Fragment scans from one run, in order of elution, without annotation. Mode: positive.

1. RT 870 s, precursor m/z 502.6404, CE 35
strong (>30%): 487.2499 485.0321 484.2001 483.0529 466.7409
medium (5-30%): 489.0677 485.6692 474.2270 465.2559 462.1202 459.0321 457.8594 456.8990 422.9749 418.8119 399.3804 324.3726

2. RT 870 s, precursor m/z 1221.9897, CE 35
strong (>30%): 1090.1345 990.1854
medium (5-30%): 1091.1880 978.0997 890.2202 878.0802 846.0773 554.2322
weak (<5%): 991.2422 865.9305 766.0468

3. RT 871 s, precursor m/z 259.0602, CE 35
strong (>30%): 240.8595 217.9776
medium (5-30%): 245.0816 242.2156 230.8731 227.0363 216.9226 203.2591 185.1248 174.8355
weak (<5%): 229.2591 223.0635 135.0725

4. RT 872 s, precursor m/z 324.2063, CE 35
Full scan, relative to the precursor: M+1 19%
strong (>30%): 268.1357

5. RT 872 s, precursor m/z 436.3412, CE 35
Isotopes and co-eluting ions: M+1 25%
strong (>30%): 391.0115
medium (5-30%): 418.1501
weak (<5%): 279.0819

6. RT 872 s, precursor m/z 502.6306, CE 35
strong (>30%): 484.9420 479.8034 461.2697
medium (5-30%): 491.5547 483.8466 471.0410 470.0732 465.4607 462.0637 427.8511 426.9354 414.3550 385.1380 369.0450 307.3130
weak (<5%): 458.8135 449.0256 443.5276

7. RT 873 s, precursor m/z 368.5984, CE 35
strong (>30%): 327.0787
medium (5-30%): 366.9597 363.3667 353.3918 351.2098 350.1188 348.1540 345.0750 343.2088 336.1447 332.8302 327.8311 326.0851 325.1848 323.1078 307.9847 307.1260 295.8432 273.1964 257.1054
weak (<5%): 340.1716 200.8149

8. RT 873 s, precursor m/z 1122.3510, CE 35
strong (>30%): 990.2118 878.1611
medium (5-30%): 996.0564 991.3589 890.1677 778.1552 678.1288
weak (<5%): 857.8633 767.5154 758.0330 684.5060 474.4902

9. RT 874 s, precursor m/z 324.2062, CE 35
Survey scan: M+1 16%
strong (>30%): 268.1587

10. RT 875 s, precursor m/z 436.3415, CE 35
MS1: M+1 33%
strong (>30%): 418.9785 392.0187
medium (5-30%): 395.3669 390.8060 278.8113 223.2204 172.9809
weak (<5%): 149.0113

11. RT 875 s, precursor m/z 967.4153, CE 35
strong (>30%): 948.5228 946.7726 942.8396 930.8134 883.0750 700.7108
medium (5-30%): 964.4089

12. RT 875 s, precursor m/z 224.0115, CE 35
strong (>30%): 208.0823 207.0573 206.0069 182.9951
medium (5-30%): 200.7935 195.1928 191.9387 154.1177 153.0189 152.1335
weak (<5%): 210.0415 196.2287 187.1740 165.0449

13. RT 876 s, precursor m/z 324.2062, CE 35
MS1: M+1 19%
strong (>30%): 268.1696

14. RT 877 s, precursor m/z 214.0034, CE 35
strong (>30%): 172.9699
medium (5-30%): 196.0900 158.0111

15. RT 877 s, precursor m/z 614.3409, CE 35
strong (>30%): 597.7587 596.1283 586.2730 573.0415 568.8239 560.6764 525.1275
medium (5-30%): 597.1239 591.0536 571.6833 517.5621 358.3065

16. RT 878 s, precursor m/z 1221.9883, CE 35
strong (>30%): 1090.0889 990.1007 978.3533
medium (5-30%): 1091.2810 1070.1759 991.3602 958.1815 890.1335 878.9807 878.2206 866.1910 778.1328
weak (<5%): 870.3037 766.4918 666.2716 532.2386

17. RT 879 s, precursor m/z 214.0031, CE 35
strong (>30%): 195.9155 172.9310
medium (5-30%): 158.0161

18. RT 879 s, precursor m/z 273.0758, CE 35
strong (>30%): 254.8882 241.0403
medium (5-30%): 253.0615 250.0461 232.0422 230.9929 201.7623
weak (<5%): 255.8513 229.0873 198.8848

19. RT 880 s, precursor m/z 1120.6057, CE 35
strong (>30%): 1111.7097 1100.0829 987.9412
medium (5-30%): 990.3071

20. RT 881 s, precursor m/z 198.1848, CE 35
strong (>30%): 180.0738 128.0937 121.0935 113.9891 107.0764 100.1085 97.0360 95.1137 93.0478 83.0740 81.0472 68.9774
medium (5-30%): 156.0118 142.1889 135.0882 125.1331 111.1140 86.0782 79.0412 72.0919 70.9992 66.9479

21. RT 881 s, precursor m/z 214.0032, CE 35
strong (>30%): 196.1133 172.8637
medium (5-30%): 157.9678
weak (<5%): 191.0032

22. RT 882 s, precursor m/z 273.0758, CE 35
strong (>30%): 254.9179 240.9866
medium (5-30%): 232.0296 185.1164
weak (<5%): 245.2813

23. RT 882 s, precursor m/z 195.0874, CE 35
strong (>30%): 176.9884 137.9847
medium (5-30%): 179.0170 163.0422 151.0686 132.9873 88.9417

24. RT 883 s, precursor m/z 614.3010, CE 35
strong (>30%): 600.6699 597.1518 596.0344 578.9290 569.5316 556.3199 516.1976
medium (5-30%): 586.7308 572.9504 567.6749 558.1782 534.7711 472.8464 463.0985 358.9867 266.1991

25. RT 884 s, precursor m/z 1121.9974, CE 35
strong (>30%): 990.2000
medium (5-30%): 890.2528 878.1553 790.1946 778.1055 765.9933
weak (<5%): 991.1310 767.2380 678.1790

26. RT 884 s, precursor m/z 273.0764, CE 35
strong (>30%): 254.9308
medium (5-30%): 251.2082 245.1355 241.2244 232.0450 231.1280 189.1832 147.1678 141.9022
weak (<5%): 226.9017 214.9922

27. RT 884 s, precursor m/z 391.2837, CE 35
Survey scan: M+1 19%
strong (>30%): 375.0119 373.8026 350.8356 168.0405 167.0578 150.0567 149.0032
medium (5-30%): 377.1254 364.7704 359.9637 348.1212 333.0388 280.1938 207.2121 115.9740
weak (<5%): 362.2424 252.2368

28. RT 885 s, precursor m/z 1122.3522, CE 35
strong (>30%): 990.1133 890.1718 878.1018
medium (5-30%): 991.2350 891.3003 879.1434 790.0775 779.2295 778.1516 766.1031 666.0225 554.4496

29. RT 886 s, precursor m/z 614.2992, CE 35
strong (>30%): 605.8499 596.3431 567.9258
medium (5-30%): 600.8552 597.0870 579.5880 578.1464 539.9018 500.8519 438.0380
weak (<5%): 527.9340 525.7451

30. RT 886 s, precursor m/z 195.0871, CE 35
strong (>30%): 177.0042 137.9952
medium (5-30%): 163.0467 151.1091 133.1291 88.9708
weak (<5%): 153.9483

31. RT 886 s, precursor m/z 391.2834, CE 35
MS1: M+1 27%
strong (>30%): 167.1109 148.9373
medium (5-30%): 363.7764 351.1181 347.2781 280.0377 260.8396 168.1082 150.0751
weak (<5%): 226.2406 220.1237

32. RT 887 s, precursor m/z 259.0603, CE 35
strong (>30%): 241.0293 217.9712
medium (5-30%): 244.8801 235.9517 231.0716 227.0462 217.0010 198.9536 184.8884 175.1026 135.0366 128.9176
weak (<5%): 253.7279

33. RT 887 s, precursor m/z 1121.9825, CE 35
strong (>30%): 991.2084 990.1198 890.3051 878.1345 778.1951
medium (5-30%): 907.9940 889.6945 879.1006 790.0422 766.9976 666.0834 644.1168
weak (<5%): 779.3732 744.1339 646.2877

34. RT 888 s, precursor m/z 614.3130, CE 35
strong (>30%): 597.0912 596.3882 572.9092 567.5541
medium (5-30%): 602.9589 582.1545 577.9040 554.8140 539.9111 525.6113 484.3982 242.9763

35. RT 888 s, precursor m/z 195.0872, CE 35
strong (>30%): 176.9550 137.9486
medium (5-30%): 178.9445 162.9410 151.1609 133.1416 88.9547

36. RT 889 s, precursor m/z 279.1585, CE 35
strong (>30%): 261.0507 237.9121 205.0435 148.9566
medium (5-30%): 251.1153 246.9413 236.1235 233.0820 166.9621
weak (<5%): 223.1019

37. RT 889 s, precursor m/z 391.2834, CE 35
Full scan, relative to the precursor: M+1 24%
strong (>30%): 167.0256 150.0152 148.9912
medium (5-30%): 381.3317 374.9162 373.9505 372.9176 360.0625 351.1158 319.7466 279.9707 279.1986 260.8686 167.9643
weak (<5%): 371.9902 309.1640 261.8181

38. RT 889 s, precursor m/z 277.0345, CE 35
strong (>30%): 258.8859 244.8962 235.2694
medium (5-30%): 248.9246 231.1361
weak (<5%): 232.7748

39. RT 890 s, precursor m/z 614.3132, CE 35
strong (>30%): 596.0876 415.3313
medium (5-30%): 597.5422 596.9390 588.6288 578.9143 576.2525 555.3591 457.6671
weak (<5%): 586.2330

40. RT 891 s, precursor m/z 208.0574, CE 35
strong (>30%): 190.1460 166.9131
medium (5-30%): 184.9783 178.1386 175.9741 152.0321 145.9834 137.9625 133.9957
weak (<5%): 145.0033

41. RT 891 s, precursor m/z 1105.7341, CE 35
strong (>30%): 1088.3540 1087.5234 1044.2992

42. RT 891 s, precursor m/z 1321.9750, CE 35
strong (>30%): 1190.1296 1090.2180
medium (5-30%): 1191.3809 1108.1410 1078.1853 990.1746 979.2679 978.2278 878.1891 865.9409 766.0820 757.9639 731.2687 612.4419
weak (<5%): 967.3251 755.2695 554.2404

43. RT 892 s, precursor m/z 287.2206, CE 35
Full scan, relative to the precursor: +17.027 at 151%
strong (>30%): 268.9308 254.9794
medium (5-30%): 271.1599 270.0274 267.8174 266.8605 259.2591 245.9880 244.8810 224.9738 223.0860 198.9900 186.9005 185.1566 177.2157 175.2039 154.8788 124.9619
weak (<5%): 246.9185 213.0690 183.1651 161.0721

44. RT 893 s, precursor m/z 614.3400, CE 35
strong (>30%): 596.9828 595.9933 576.5432 572.7053 569.4849 470.0701 310.0931 219.2212
medium (5-30%): 586.3742 583.0485 577.7939 475.0584 367.9753 286.9537

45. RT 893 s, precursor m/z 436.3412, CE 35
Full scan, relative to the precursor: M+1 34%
strong (>30%): 391.1693
medium (5-30%): 419.1218 418.1548 394.6651 390.4769

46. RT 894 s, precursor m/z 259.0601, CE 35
strong (>30%): 240.9023 217.9933
medium (5-30%): 244.7980 243.0194 235.8042 229.2469 226.9624 215.1734 185.1065 174.9612
weak (<5%): 213.1439

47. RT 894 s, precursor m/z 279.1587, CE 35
strong (>30%): 237.8041 204.8843 149.0338
medium (5-30%): 260.9594 246.8810 235.1051 167.0199
weak (<5%): 251.1031 201.1025

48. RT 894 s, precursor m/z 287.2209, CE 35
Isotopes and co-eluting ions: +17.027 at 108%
strong (>30%): 268.9546 225.0440
medium (5-30%): 271.0100 269.8420 254.8596 246.9270 246.0485 241.1235 227.1326 222.7861 198.9306 187.0323
weak (<5%): 242.2039 183.1032

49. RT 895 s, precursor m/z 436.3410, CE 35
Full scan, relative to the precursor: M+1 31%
strong (>30%): 391.1230
medium (5-30%): 418.8907 417.9890 394.7633

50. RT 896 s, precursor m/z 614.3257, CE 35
strong (>30%): 597.0162 596.0372 411.0571
medium (5-30%): 603.7730 599.4147 589.6126 577.6747 572.8192 567.8747 559.4863 283.3486 189.7852 177.2265

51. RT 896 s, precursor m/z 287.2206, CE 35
strong (>30%): 271.0189 269.1317 254.9019 245.9665 241.1306 225.1679 223.0820
medium (5-30%): 278.2033 273.2373 269.8564 259.1958 251.1632 247.0651 239.0531 231.2386 229.2246 197.9435 189.0106 187.0431 183.2182 174.8533 137.0306

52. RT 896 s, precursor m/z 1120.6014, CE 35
strong (>30%): 1076.5721 1065.4507
medium (5-30%): 790.0429

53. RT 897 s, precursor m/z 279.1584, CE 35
strong (>30%): 204.8906
medium (5-30%): 260.9454 238.0123 166.9384 149.0631
weak (<5%): 251.0460 200.9982

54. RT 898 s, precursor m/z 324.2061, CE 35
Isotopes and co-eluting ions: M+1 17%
strong (>30%): 268.1666

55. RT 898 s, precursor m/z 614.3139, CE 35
strong (>30%): 596.8822 595.8250 594.1469 581.7236 511.2007 508.5393 360.9024 324.3138
medium (5-30%): 578.2375 572.4814 570.9338 567.9048 509.9505

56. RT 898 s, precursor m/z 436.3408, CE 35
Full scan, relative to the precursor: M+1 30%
strong (>30%): 391.0727
medium (5-30%): 418.1475 390.4439 279.0151

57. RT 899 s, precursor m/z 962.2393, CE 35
strong (>30%): 943.9150 936.4534 877.7635

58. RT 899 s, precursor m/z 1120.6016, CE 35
strong (>30%): 1102.5959 1074.4430 990.0098 890.3490 878.9401 878.2800
medium (5-30%): 1072.7657

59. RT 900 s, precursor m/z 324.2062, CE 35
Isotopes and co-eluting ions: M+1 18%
strong (>30%): 268.1526

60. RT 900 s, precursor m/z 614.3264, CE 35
strong (>30%): 596.9402 595.6411 593.3022 569.6362 568.3272
medium (5-30%): 588.7833 572.9767 357.0892

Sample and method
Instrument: LTQ-FT (Thermo Fisher Scientific)
Run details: blank or medium control
Dataset: LC-MS analysis of parsley
Accession: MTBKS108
